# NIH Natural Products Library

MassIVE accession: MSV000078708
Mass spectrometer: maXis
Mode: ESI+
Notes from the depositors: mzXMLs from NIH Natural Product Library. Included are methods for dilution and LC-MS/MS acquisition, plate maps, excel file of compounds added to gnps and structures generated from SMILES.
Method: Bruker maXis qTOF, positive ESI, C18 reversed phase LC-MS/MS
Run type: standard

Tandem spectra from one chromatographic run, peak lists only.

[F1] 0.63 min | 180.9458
95.9786 48
96.9521 28
97.9876 29
101.0044 100
102.0037 74
112.9609 40
113.9594 36
118.9528 23
120.9823 32

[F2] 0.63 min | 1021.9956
101.0040 48
218.9582 33
670.8362 20
799.5809 25
816.6047 52
842.5370 11
860.7219 25
943.0085 35
943.9797 100
945.0100 24
952.4072 11

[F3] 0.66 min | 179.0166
97.9423 34
101.0041 100
101.0232 32
107.9371 40
116.0018 34

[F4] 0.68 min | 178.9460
100.4797 59
101.0042 100
102.5410 17
112.9566 37
140.9734 11

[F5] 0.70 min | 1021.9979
133.9870 35
142.8820 5
176.0372 23
488.3792 33
519.5212 40
627.7097 35
675.2551 27
686.9618 24
707.7856 32
746.7595 24
748.8439 20
779.6927 25
793.9396 33
831.5668 47
943.1112 50
943.9279 12
943.9897 100
944.9668 35
945.0137 34

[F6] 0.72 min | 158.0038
99.4885 20
107.0063 32
116.0059 100
134.9447 44

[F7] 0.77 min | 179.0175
101.0051 100
102.0036 34
117.0695 29
143.9761 30

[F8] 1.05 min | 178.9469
94.9809 49
101.0033 100
108.2266 10

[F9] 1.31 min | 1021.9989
101.0009 54
107.9678 43
132.9957 22
442.0484 14
465.8051 35
492.5570 47
492.7867 51
502.8803 48
528.5001 48
691.7482 24
726.7492 18
726.7867 13
739.1581 37
754.6653 44
763.6091 23
784.6455 43
787.9605 37
810.5396 32
851.5477 35
853.3839 15
859.1320 34
944.0038 100
945.0012 42
949.8389 22
951.4958 25

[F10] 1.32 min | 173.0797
116.9380 34
138.9505 34
156.9610 100
159.0926 55
160.1059 38

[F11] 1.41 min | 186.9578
98.9592 100
109.9707 60
116.9532 37
118.9635 41
120.9493 47
128.9598 42
174.9878 35

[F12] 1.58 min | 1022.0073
133.9824 37
160.9687 36
505.8223 16
506.3416 15
506.7627 27
507.2243 7
514.5320 5
514.7646 21
684.0552 32
704.6918 24
775.6525 17
813.7343 28
833.1116 33
837.4659 21
943.8757 34
943.9911 100
944.9797 26
945.0317 32
945.9742 47
948.9454 24

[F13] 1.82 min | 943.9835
145.1640 5
158.9696 35
413.2541 32
444.2520 39
528.6967 30
619.7655 41
724.6954 23
791.5173 45
792.5704 32
822.6760 16
825.2354 5
881.9860 26
943.9747 100

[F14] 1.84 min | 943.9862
443.8045 97
621.2595 16
645.4205 100
667.7517 75
786.0585 34
921.8291 38

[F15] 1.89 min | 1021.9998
291.2120 20
421.9256 26
478.7942 19
515.3333 20
584.8558 40
722.6833 23
815.7390 43
833.5935 31
943.8994 19
943.9908 100
944.0561 31
944.9865 33
959.8396 5

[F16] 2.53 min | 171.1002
116.9270 52
134.9447 100
153.9536 46
158.6864 5

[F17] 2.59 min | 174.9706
134.9401 31
135.9361 29
137.9998 23
138.9508 25
139.8366 5
156.9687 100

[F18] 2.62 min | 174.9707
130.1219 36
138.9179 46
138.9531 100
139.9591 42
156.9688 32

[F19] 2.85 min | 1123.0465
130.1423 44
199.0778 26
202.0430 23
233.0823 26
331.2759 21
400.7381 4
505.4867 4
677.9475 25
736.6511 33
780.7383 19
802.2389 18
813.5471 31
921.9859 23
934.6169 18
943.9819 100
944.0838 18
945.0013 36
955.8861 26

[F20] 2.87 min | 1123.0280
202.0487 32
317.0151 5
656.6987 49
747.5265 11
789.9854 27
898.5912 47
932.4940 13
943.9885 100
944.9335 30
944.9885 24
945.0436 18
946.0289 35
1029.6051 35
1058.3168 19
1061.1481 36

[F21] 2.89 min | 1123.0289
126.0316 4
202.0483 65
203.0542 31
288.6976 27
385.0086 16
420.8637 32
491.1235 25
719.7283 19
725.7316 23
730.8555 15
751.6899 28
759.0800 23
805.7772 15
815.1884 53
827.0565 25
827.7091 21
845.6530 15
864.8601 31
943.9838 100
944.2917 17
944.9976 79
945.9865 19
949.4544 10

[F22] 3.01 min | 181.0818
97.9698 100
100.9310 19
101.9534 38
108.0590 46

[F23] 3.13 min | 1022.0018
101.0090 48
107.9638 38
268.9826 5
451.8867 42
601.7310 27
611.1264 27
680.6292 35
721.5982 22
742.9032 29
768.5903 20
773.9351 24
794.7084 37
810.7507 18
866.9449 28
882.2126 20
889.3443 10
943.9842 100
954.9447 22

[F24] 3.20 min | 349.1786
130.9359 61
181.0608 73
211.9266 24
214.9126 92
220.9592 63
223.9067 75
251.9858 82
259.8338 100
307.3694 98

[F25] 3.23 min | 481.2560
264.9987 33
290.9167 35
353.3558 4
357.9273 32
372.7668 31
392.8190 28
404.8421 14
418.1527 25
419.0974 4
428.0967 10
481.2601 100

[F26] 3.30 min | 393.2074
149.0201 15
153.0881 16
154.0920 11
183.0238 18
196.0620 9
203.1165 9
204.8988 16
254.9422 14
257.8518 11
295.8598 11
314.9424 14
393.2111 100

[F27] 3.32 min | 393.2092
149.0277 29
150.9265 24
170.9154 31
170.9857 3
175.1223 27
184.1539 3
191.1551 21
203.1054 3
245.0118 31
345.8172 15
348.2419 18
357.1751 29
373.2401 24
393.2061 100

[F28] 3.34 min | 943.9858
133.9802 50
337.1779 100
369.4164 75
373.0171 70
492.9207 65
531.7643 50
568.7773 50
607.4818 37
610.2958 53
618.9156 60
644.7485 32
649.6649 73
696.6794 67
761.6655 70
922.0591 25
931.3409 35

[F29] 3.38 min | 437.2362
152.0827 17
184.8486 6
192.9035 15
197.1114 14
199.0694 14
223.9188 14
246.9439 14
273.2067 8
276.0630 20
281.1190 12
289.1747 11
291.1308 12
303.1859 19
321.8102 14
335.8633 14
336.1186 16
341.7945 16
344.0759 8
356.1939 18
356.3028 16
358.3419 11
360.2433 13
408.0845 8
427.9406 8
433.0777 6
435.2134 16
437.2364 100

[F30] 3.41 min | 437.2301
122.9473 60
177.0555 59
187.1449 64
203.0656 79
219.1584 64
224.8878 100
235.1471 47
260.0972 79
280.2220 62
294.0859 71
340.2215 66
342.2436 72
355.9273 62
375.1841 72
379.8672 14
421.3417 34
